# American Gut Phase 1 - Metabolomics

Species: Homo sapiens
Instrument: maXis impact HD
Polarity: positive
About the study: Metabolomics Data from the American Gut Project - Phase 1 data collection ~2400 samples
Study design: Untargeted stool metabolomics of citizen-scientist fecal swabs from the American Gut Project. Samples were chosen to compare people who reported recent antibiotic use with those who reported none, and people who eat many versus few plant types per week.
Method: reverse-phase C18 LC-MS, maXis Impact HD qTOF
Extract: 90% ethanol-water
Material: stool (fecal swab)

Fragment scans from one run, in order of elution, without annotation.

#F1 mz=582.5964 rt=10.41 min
<pre>
(147.0056 791)
(148.8303 961)
(150.1347 649)
(163.1480 706)
(191.0060 932)
(222.9762 1017)
(245.1887 678)
(254.2476 706)
(275.2761 791)
(280.3014 1496)
(281.0075 649)
(281.2919 2033)
(282.2780 9999)
(283.2760 1666)
(283.6965 763)
(299.3025 2627)
(301.3219 904)
(405.1577 819)
(456.4122 5336)
(457.4221 1554)
(458.4402 989)
(537.5388 9804)
(538.5361 876)
(539.5431 649)
(560.3774 791)
(562.5546 1328)
(563.5645 1102)
(579.8781 961)
</pre>

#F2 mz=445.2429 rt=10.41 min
<pre>
(125.0214 511)
(164.9456 609)
(197.0235 445)
(209.1002 478)
(237.1404 395)
(277.1767 280)
(307.2729 313)
(376.9816 330)
(378.9536 346)
(399.2382 725)
(400.2485 1235)
(404.9862 313)
(409.3455 330)
(425.3427 593)
(442.0629 280)
(442.4383 263)
(442.7475 379)
(443.2275 379)
(443.2957 3838)
(445.2407 9999)
</pre>

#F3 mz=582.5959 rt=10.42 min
<pre>
(145.1031 1056)
(195.1588 1122)
(196.1534 858)
(216.9197 924)
(233.2408 1254)
(243.1776 1914)
(250.2180 1023)
(281.3036 1089)
(282.2784 6699)
(283.2756 1319)
(294.1323 990)
(298.3282 858)
(299.3064 4687)
(407.0217 990)
(438.4114 1221)
(439.4174 1089)
(456.4268 6996)
(457.4302 1352)
(508.2645 1617)
(527.3993 1518)
(537.5291 9999)
(538.5382 1485)
(562.5497 2673)
(563.5714 1518)
(564.4651 924)
(567.3390 1387)
(580.4930 1056)
(580.5696 4951)
</pre>

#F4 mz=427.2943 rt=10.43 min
<pre>
(95.0827 9999)
(122.0711 9412)
(205.1100 9706)
(222.9730 7057)
(226.9591 9119)
(295.1448 7057)
(313.2385 8528)
(338.1796 5586)
(386.9867 6764)
(425.2657 5586)
</pre>

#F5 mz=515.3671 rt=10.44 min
<pre>
(237.0515 5384)
(256.2633 6668)
(297.0208 6155)
(469.3130 6412)
(469.3463 5128)
(470.3178 7180)
(473.2714 9487)
(475.9805 5899)
(477.8307 7437)
(478.1622 4359)
(492.1870 6155)
(512.4799 4615)
(512.5068 5128)
(513.3407 9999)
(513.5038 4615)
</pre>

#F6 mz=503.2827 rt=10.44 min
<pre>
(83.0864 717)
(261.1670 398)
(327.3236 657)
(343.1856 319)
(397.8389 339)
(433.0061 418)
(437.2089 817)
(442.4239 458)
(457.2710 597)
(495.8303 478)
(500.3605 418)
(500.4399 398)
(501.2644 359)
(501.3398 1434)
(501.4327 378)
(501.5235 418)
(503.2846 9999)
</pre>

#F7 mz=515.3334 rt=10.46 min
<pre>
(107.9673 4406)
(111.1223 6269)
(117.9618 3389)
(118.0922 3727)
(256.2681 4914)
(273.2926 3559)
(288.0736 3389)
(300.2515 3220)
(349.2121 3220)
(367.0263 2711)
(371.2469 5081)
(411.2734 4068)
(413.2822 3559)
(439.2442 4744)
(450.9182 3559)
(451.2047 2880)
(469.3134 9999)
(470.3231 3049)
(475.0178 4406)
(494.8413 4576)
(499.3558 4235)
(503.2789 2711)
(512.3844 5252)
(513.3692 5761)
(513.4177 2880)
</pre>

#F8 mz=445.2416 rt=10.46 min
<pre>
(165.0925 389)
(217.0446 449)
(273.1654 299)
(299.1442 284)
(342.1990 284)
(353.2164 284)
(399.2304 704)
(400.2438 269)
(403.1792 419)
(443.2466 808)
(443.2994 2365)
(443.3355 1871)
(443.3791 344)
(445.2416 9999)
</pre>

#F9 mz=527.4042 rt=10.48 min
<pre>
(95.0846 602)
(99.0811 602)
(133.0233 2939)
(173.0823 410)
(179.0318 434)
(225.2204 723)
(327.1977 434)
(373.2253 626)
(419.4015 771)
(438.8074 506)
(440.3470 434)
(441.9846 385)
(446.9132 410)
(458.9725 602)
(468.9955 819)
(476.3801 554)
(483.2953 674)
(511.9562 699)
(522.7622 385)
(525.2803 1880)
(525.3660 385)
(527.4040 9999)
</pre>

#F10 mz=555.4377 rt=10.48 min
<pre>
(85.1006 2803)
(87.0391 2803)
(136.1185 2149)
(170.1583 2896)
(178.9728 3177)
(196.1292 2523)
(203.1216 1869)
(252.2697 5793)
(270.2733 5514)
(285.3005 2803)
(287.1927 9999)
(288.2861 2242)
(291.2028 1775)
(296.3000 2336)
(298.3160 3177)
(299.0594 1869)
(357.0020 3737)
(367.1747 1962)
(397.2123 1869)
(417.2058 2336)
(419.2022 2242)
(536.5430 7199)
(552.3375 2242)
(552.7833 3177)
(553.2104 2710)
(553.3390 4767)
(553.5443 1869)
(555.4384 9625)
</pre>

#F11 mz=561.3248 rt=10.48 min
<pre>
(282.2844 262)
(559.3784 1363)
(559.5171 9999)
(561.3259 3064)
</pre>

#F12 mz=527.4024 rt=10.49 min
<pre>
(126.1319 503)
(133.0223 2179)
(133.9798 559)
(144.1032 391)
(227.2001 354)
(327.1907 298)
(371.2269 372)
(372.2072 447)
(400.2987 316)
(439.3008 316)
(485.3115 335)
(506.9924 372)
(509.2369 447)
(524.3118 577)
(524.4747 782)
(524.5792 410)
(525.2145 354)
(525.2775 1117)
(525.3669 707)
(527.4052 9999)
</pre>

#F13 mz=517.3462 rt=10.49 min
<pre>
(145.1313 392)
(152.9499 358)
(218.9413 444)
(241.1410 375)
(262.1458 410)
(274.2653 290)
(437.2446 444)
(439.7989 290)
(439.8271 307)
(442.4417 273)
(469.3237 392)
(473.2658 375)
(475.2241 324)
(476.9884 324)
(479.3271 580)
(506.3944 546)
(515.2187 665)
(515.3527 9999)
(515.4913 324)
</pre>

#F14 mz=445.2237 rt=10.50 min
<pre>
(88.0466 2340)
(163.1315 2553)
(226.0613 2234)
(231.2015 3085)
(307.2862 2234)
(399.2317 8506)
(400.1696 2871)
(400.2463 5000)
(401.0524 2553)
(430.4382 2234)
(442.3304 2447)
(442.8971 2340)
(443.2480 2234)
(443.2946 8725)
(443.3315 9999)
(443.3776 1914)
</pre>

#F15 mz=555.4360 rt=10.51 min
<pre>
(123.1059 826)
(133.0852 826)
(144.0900 795)
(187.1500 948)
(203.1237 2568)
(261.1672 1743)
(267.0039 948)
(270.2767 1345)
(287.2049 1376)
(288.2884 795)
(292.2147 826)
(297.0768 1621)
(299.0645 795)
(300.2029 978)
(371.1005 1406)
(452.7962 1284)
(505.2891 887)
(514.8785 765)
(515.0182 795)
(534.5562 978)
(536.5405 4863)
(537.5468 2141)
(552.3641 1193)
(552.5394 856)
(553.3005 1590)
(553.3647 1406)
(553.8472 1070)
(555.4355 9999)
</pre>

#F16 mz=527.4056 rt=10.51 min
<pre>
(81.0711 912)
(133.0222 5473)
(133.0867 684)
(136.9783 586)
(177.1091 977)
(221.1927 1042)
(265.2467 912)
(402.1145 977)
(439.3413 554)
(454.9837 716)
(457.1491 651)
(479.8212 814)
(481.8158 651)
(487.9673 912)
(491.8617 912)
(507.5220 684)
(510.3989 619)
(524.6027 651)
(525.2751 2768)
(525.5167 651)
(525.6158 554)
(527.3999 9999)
</pre>

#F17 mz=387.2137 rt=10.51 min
<pre>
(136.0356 2174)
(254.9801 1243)
(295.1887 3231)
(341.1951 4596)
(342.1551 994)
(345.7126 2112)
(367.1854 1988)
(385.2585 9999)
</pre>
